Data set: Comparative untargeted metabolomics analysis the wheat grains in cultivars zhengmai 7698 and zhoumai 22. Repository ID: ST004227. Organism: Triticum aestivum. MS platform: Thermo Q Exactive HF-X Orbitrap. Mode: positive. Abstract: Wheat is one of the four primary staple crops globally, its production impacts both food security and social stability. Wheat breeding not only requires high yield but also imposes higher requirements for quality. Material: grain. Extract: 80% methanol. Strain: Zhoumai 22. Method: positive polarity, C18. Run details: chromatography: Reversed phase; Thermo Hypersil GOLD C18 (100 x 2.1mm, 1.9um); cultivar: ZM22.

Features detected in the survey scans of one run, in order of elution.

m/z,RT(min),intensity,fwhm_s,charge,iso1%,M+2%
396.090,4.87,4.9e6,5,1,16,-
118.086,4.88,2.7e7,58,-,-,-
140.068,4.88,2.2e7,20,-,-,-
164.985,4.88,2.2e7,42,-,-,-
118.979,4.88,1.5e7,38,-,-,-
134.997,4.88,1.1e7,45,-,-,-
215.139,4.88,9.5e6,8,1,10,-
136.990,4.88,7.2e6,39,-,-,-
125.039,4.88,4.1e6,44,-,-,-
217.155,4.88,3.8e6,6,-,-,-
363.096,4.89,4.1e6,5,-,-,-
327.050,4.90,6.5e6,5,-,-,-
195.111,4.90,4.1e6,5,-,-,-
140.068,4.91,2.4e7,3,1,5,-
365.088,4.91,5.1e6,5,1,14,-
451.179,4.91,4.7e6,15,1,23,-
115.039,4.91,4.2e6,44,-,-,-
289.127,4.91,4.1e6,12,-,-,-
347.095,4.91,3.9e6,7,-,-,-
435.297,4.92,1.6e7,5,1,25,-
122.097,4.92,1.2e7,9,1,9,-
177.102,4.92,7.2e6,5,1,11,-
160.076,4.92,6.6e6,10,-,-,-
448.145,4.92,3.8e6,5,-,-,-
407.153,4.94,4.0e6,11,1,21,-
245.100,4.96,8.1e6,6,1,11,-
182.118,4.96,4.1e6,7,-,-,-
351.108,4.97,2.2e7,7,1,13,-
247.129,4.97,7.3e6,7,-,-,-
120.086,4.97,7.0e6,6,-,-,-
166.094,4.97,5.1e6,5,-,-,-
391.121,4.97,4.1e6,10,-,-,-
508.201,4.97,3.7e6,5,1,25,-
322.213,4.98,2.7e7,5,1,17,-
315.105,4.98,2.6e7,7,1,14,-
333.116,4.98,8.9e6,12,-,-,-
383.131,4.98,4.5e6,5,-,-,-
701.376,4.98,4.0e6,5,1,44,-
137.060,4.99,4.1e6,24,-,-,-
199.156,5.00,2.4e7,5,1,9,-
515.138,5.00,8.0e6,7,1,20,-
188.068,5.01,2.1e7,5,1,10,-
103.055,5.01,1.9e7,5,1,15,-
131.049,5.01,1.4e7,5,1,9,-
149.060,5.01,1.3e7,6,1,12,-
135.081,5.01,1.2e7,5,1,9,-
180.063,5.01,9.5e6,6,-,-,-
109.065,5.01,8.5e6,5,-,-,-
413.142,5.01,7.2e6,5,1,18,-
107.050,5.01,6.0e6,8,-,-,-
118.065,5.01,5.4e6,5,-,-,-
279.134,5.01,5.3e6,8,1,19,-
119.073,5.01,5.1e6,5,-,-,-
210.050,5.01,5.0e6,5,-,-,-
317.084,5.01,4.6e6,8,-,-,-
353.085,5.01,3.9e6,5,-,-,-
167.083,5.01,3.8e6,5,-,-,-
359.146,5.02,2.0e7,5,1,17,5
310.129,5.02,1.3e7,6,1,13,25
328.139,5.02,1.1e7,6,1,17,-
367.113,5.02,7.3e6,5,-,-,-
545.148,5.02,5.1e6,5,1,22,-
201.171,5.02,4.6e6,5,-,-,-
793.235,5.02,3.8e6,9,1,38,-
217.105,5.03,1.2e7,8,1,11,-
328.223,5.03,1.1e7,5,1,14,-
150.128,5.03,4.5e6,7,-,-,-
284.149,5.03,4.3e6,5,-,-,-
384.115,5.04,1.1e7,5,-,-,-
221.092,5.04,8.2e6,5,1,12,-
515.174,5.05,4.2e6,6,-,-,-
631.185,5.06,2.4e7,7,1,28,10
382.171,5.06,5.9e6,6,1,18,-
330.116,5.07,2.1e7,5,1,14,-
496.142,5.07,1.6e7,6,1,24,-
202.108,5.07,1.6e7,5,1,10,-
308.134,5.07,1.4e7,5,1,11,-
290.091,5.07,1.4e7,5,1,12,-
184.097,5.07,1.0e7,5,-,-,-
132.045,5.07,6.1e6,5,-,-,-
128.071,5.07,5.0e6,7,-,-,-
461.211,5.07,4.6e6,4,-,-,-
162.055,5.07,4.2e6,9,-,-,-
251.139,5.08,7.5e6,5,1,15,-
555.318,5.08,7.4e6,6,1,33,-
273.121,5.08,7.0e6,6,-,-,-
264.082,5.08,6.0e6,5,-,-,-
427.121,5.08,5.3e6,6,1,19,-
690.186,5.08,4.8e6,9,-,-,-
252.073,5.09,1.3e7,6,1,8,-
185.042,5.09,8.3e6,6,-,-,-
368.120,5.10,6.8e6,5,-,-,-
405.137,5.11,1.7e7,6,1,17,-
383.095,5.12,2.5e7,5,1,18,-
130.098,5.12,1.9e7,5,-,-,-
513.158,5.12,1.0e7,5,1,25,-
303.132,5.12,8.6e6,6,-,-,-
151.005,5.12,7.3e6,27,-,-,-
391.104,5.12,6.7e6,5,2,33,-
235.058,5.12,5.4e6,4,-,-,-
355.114,5.12,4.4e6,5,-,-,-
226.105,5.12,4.3e6,5,-,-,-
427.091,5.12,4.1e6,5,-,-,-
230.043,5.13,2.7e7,5,1,10,-
405.211,5.13,2.2e7,6,1,20,-
303.105,5.13,2.1e7,8,-,-,-
281.150,5.13,1.2e7,5,1,15,-
675.211,5.13,6.1e6,5,1,29,-
136.112,5.13,5.0e6,12,-,-,-
154.050,5.13,4.2e6,5,-,-,-
195.066,5.13,3.8e6,8,-,-,-
257.100,5.13,3.8e6,9,-,-,-
569.333,5.14,1.6e7,5,1,33,-
365.088,5.14,1.5e7,5,1,13,-
561.305,5.14,7.9e6,5,1,37,-
383.229,5.14,6.6e6,5,1,19,-
335.124,5.14,5.7e6,8,-,-,-
270.165,5.14,5.4e6,5,2,40,-
403.121,5.14,5.3e6,5,-,-,-
219.134,5.14,5.2e6,5,-,-,-
393.286,5.14,5.0e6,4,1,27,-
645.200,5.14,4.8e6,6,1,33,-
667.285,5.15,1.3e7,5,2,45,-
667.034,5.15,9.3e6,5,2,103,-
889.044,5.15,4.7e6,6,3,155,-
153.055,5.15,4.3e6,4,-,-,-
256.079,5.15,4.1e6,5,-,-,-
361.111,5.15,3.7e6,9,-,-,-
185.081,5.16,2.8e7,5,1,10,-
526.213,5.16,5.8e6,4,1,23,-
322.150,5.16,5.2e6,8,-,-,-
261.131,5.17,1.4e7,6,1,13,-
512.138,5.17,1.1e7,5,1,23,-
265.068,5.17,8.7e6,5,1,13,-
265.155,5.17,5.6e6,6,-,-,-
136.039,5.17,5.6e6,5,-,-,-
272.552,5.17,5.1e6,4,-,-,-
243.086,5.17,4.2e6,7,-,-,-
523.177,5.17,4.1e6,5,-,-,-
353.134,5.17,4.1e6,8,-,-,-
231.128,5.18,1.8e7,5,1,11,-
528.167,5.18,1.6e7,6,1,21,-
476.134,5.18,1.1e7,5,1,21,-
339.107,5.18,8.8e6,5,1,19,-
182.081,5.18,5.5e6,6,-,-,-
182.045,5.18,4.8e6,4,-,-,-
825.243,5.18,4.1e6,5,1,41,-
136.062,5.19,1.5e7,5,-,-,-
541.153,5.19,1.1e7,5,-,-,-
499.142,5.19,4.8e6,6,1,23,-
116.071,5.19,4.6e6,14,-,-,-
203.139,5.19,4.5e6,5,-,-,-
233.150,5.19,4.4e6,5,-,-,-
638.524,5.19,4.1e6,4,2,103,-
379.101,5.19,3.9e6,8,-,-,-
189.123,5.20,7.2e6,5,-,-,-
481.252,5.20,7.0e6,14,1,26,-
324.105,5.20,6.6e6,4,-,-,-
638.774,5.20,5.0e6,4,2,60,-
261.144,5.20,4.2e6,5,-,-,-
121.029,5.20,4.2e6,7,-,-,-
384.089,5.20,3.9e6,3,-,-,-
452.224,5.20,3.8e6,5,-,-,-
367.150,5.20,3.7e6,6,-,-,-
158.097,5.21,2.2e7,5,-,-,-
474.118,5.21,1.3e7,4,-,-,-
157.084,5.21,1.2e7,3,-,-,-
465.257,5.21,1.0e7,5,1,26,-
503.250,5.21,9.3e6,5,1,29,-
545.261,5.21,6.6e6,5,1,27,-
375.116,5.21,6.4e6,9,1,24,-
411.090,5.21,6.1e6,3,-,-,-
137.060,5.21,4.4e6,20,-,-,-
243.134,5.21,4.1e6,6,-,-,-
469.289,5.21,3.8e6,5,-,-,-
113.060,5.21,3.7e6,6,-,-,-
277.166,5.22,9.8e6,4,-,-,-
257.090,5.22,8.0e6,5,-,-,-
475.120,5.22,6.7e6,6,-,-,-
329.157,5.22,4.4e6,16,-,-,-
220.058,5.22,4.4e6,3,-,-,-
403.158,5.22,4.3e6,11,-,-,-
365.168,5.22,3.7e6,6,-,-,-
710.241,5.23,2.3e7,3,1,34,-
151.039,5.23,2.3e7,8,1,9,-
206.095,5.23,1.6e7,2,-,-,-
337.089,5.23,1.5e7,6,1,22,-
213.171,5.23,1.5e7,5,-,-,-
459.270,5.23,1.1e7,16,1,30,-
336.108,5.23,7.2e6,4,-,-,-
713.276,5.23,6.9e6,5,-,-,-
394.164,5.23,6.6e6,5,-,-,-
279.170,5.23,5.9e6,5,-,-,-
444.278,5.23,5.3e6,9,-,-,-
573.253,5.23,4.4e6,5,-,-,-
727.208,5.23,4.3e6,6,-,-,-
472.218,5.23,4.2e6,4,-,-,-
515.250,5.23,4.1e6,4,-,-,-
557.224,5.23,3.9e6,2,-,-,-
189.068,5.24,2.4e7,3,-,-,-
